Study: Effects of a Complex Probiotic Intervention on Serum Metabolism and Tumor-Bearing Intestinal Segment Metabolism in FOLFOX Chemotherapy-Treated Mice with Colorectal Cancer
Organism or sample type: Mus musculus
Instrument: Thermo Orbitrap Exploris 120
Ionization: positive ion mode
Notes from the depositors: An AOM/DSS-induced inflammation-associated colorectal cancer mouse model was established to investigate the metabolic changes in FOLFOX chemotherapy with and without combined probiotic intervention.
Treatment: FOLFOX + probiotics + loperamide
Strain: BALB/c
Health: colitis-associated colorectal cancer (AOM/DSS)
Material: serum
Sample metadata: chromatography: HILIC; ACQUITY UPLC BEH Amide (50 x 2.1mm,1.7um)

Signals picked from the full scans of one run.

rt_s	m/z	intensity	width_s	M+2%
125	381.253	5.4e5	5	-
125	100.039	4.9e5	16	-
125	622.290	4.8e5	3	-
125	920.586	4.8e5	3	-
125	566.323	4.5e5	5	-
125	479.230	3.4e5	6	-
125	909.545	3.2e5	6	-
125	903.564	3.1e5	2	-
125	159.076	3.0e5	9	-
125	438.299	2.7e5	4	-
125	140.118	2.3e5	32	-
125	130.159	2.0e5	32	-
125	166.086	2.0e5	6	-
125	162.066	1.8e5	17	-
125	111.092	1.8e5	32	-
125	114.055	1.4e5	21	-
125	672.409	1.3e5	7	-
125	738.305	1.1e5	3	-
126	240.102	2.5e6	5	-
126	211.039	3.9e5	7	-
126	169.061	2.8e5	32	-
126	196.080	2.7e5	3	-
126	658.287	2.7e5	3	-
126	308.140	1.7e5	3	-
126	170.012	1.7e5	5	-
126	638.500	8.4e4	5	-
126	113.046	8.2e4	12	-
126	107.967	7.1e4	30	-
126	388.306	3.6e6	3	-
126	297.144	2.3e6	3	-
126	118.032	1.4e6	17	-
126	552.403	6.2e5	4	-
126	286.201	5.7e5	5	-
126	177.066	2.3e5	27	-
126	526.431	2.1e5	17	-
126	195.061	1.5e5	5	-
126	189.113	1.4e5	12	-
126	212.093	1.4e5	5	-
126	611.186	1.0e5	8	-
126	672.526	7.9e4	13	-
126	907.608	7.8e4	3	-
127	582.317	1.2e6	3	-
127	436.160	1.2e6	3	-
127	332.218	1.1e6	4	-
127	534.320	8.9e5	4	-
127	598.291	8.0e5	3	-
127	583.255	6.7e5	6	-
127	552.330	6.0e5	3	-
127	806.569	3.3e5	9	-
127	370.174	3.1e5	3	-
127	808.583	2.1e5	9	-
127	354.200	2.0e5	3	-
127	694.422	1.5e5	7	-
127	147.055	9.2e4	20	-
127	352.151	9.0e4	4	-
127	124.039	7.7e4	5	-
127	127.087	7.6e4	29	-
128	279.134	3.4e6	3	-
128	319.126	2.1e6	3	-
128	335.100	1.4e6	3	-
128	128.082	1.2e6	23	-
128	439.364	6.4e5	3	-
128	84.044	2.8e5	27	-
128	295.058	2.5e5	3	-
128	130.065	2.4e5	16	-
128	101.071	2.1e5	32	-
128	342.202	1.7e5	3	-
128	716.436	1.3e5	11	-
128	168.065	1.3e5	11	-
128	834.602	1.1e5	7	-
128	141.066	9.0e4	25	-
128	195.123	8.1e4	29	-
128	187.071	8.0e4	28	-
128	735.570	7.9e4	5	-
128	140.082	7.5e4	25	-
128	512.371	2.1e6	3	-
128	524.277	1.3e6	3	-
128	125.071	6.5e5	29	-
128	258.108	5.3e5	3	-
128	536.371	4.8e5	3	-
128	126.066	4.5e5	5	-
128	107.049	3.4e5	34	-
128	542.288	3.0e5	3	-
128	554.382	2.7e5	3	-
128	155.118	2.4e5	32	-
128	135.092	1.6e5	12	-
128	534.353	1.6e5	3	-
128	180.066	1.6e5	7	-
128	296.064	1.6e5	3	-
128	199.180	1.4e5	34	-
128	280.090	1.3e5	3	-
128	206.118	1.2e5	5	-
128	496.378	1.2e5	5	-
128	183.077	7.2e4	12	-
129	578.322	9.2e5	3	-
129	510.320	3.7e5	3	-
129	139.048	1.4e5	12	-
129	297.167	1.2e5	4	-
129	267.133	1.0e5	5	-
129	313.141	9.0e4	3	-
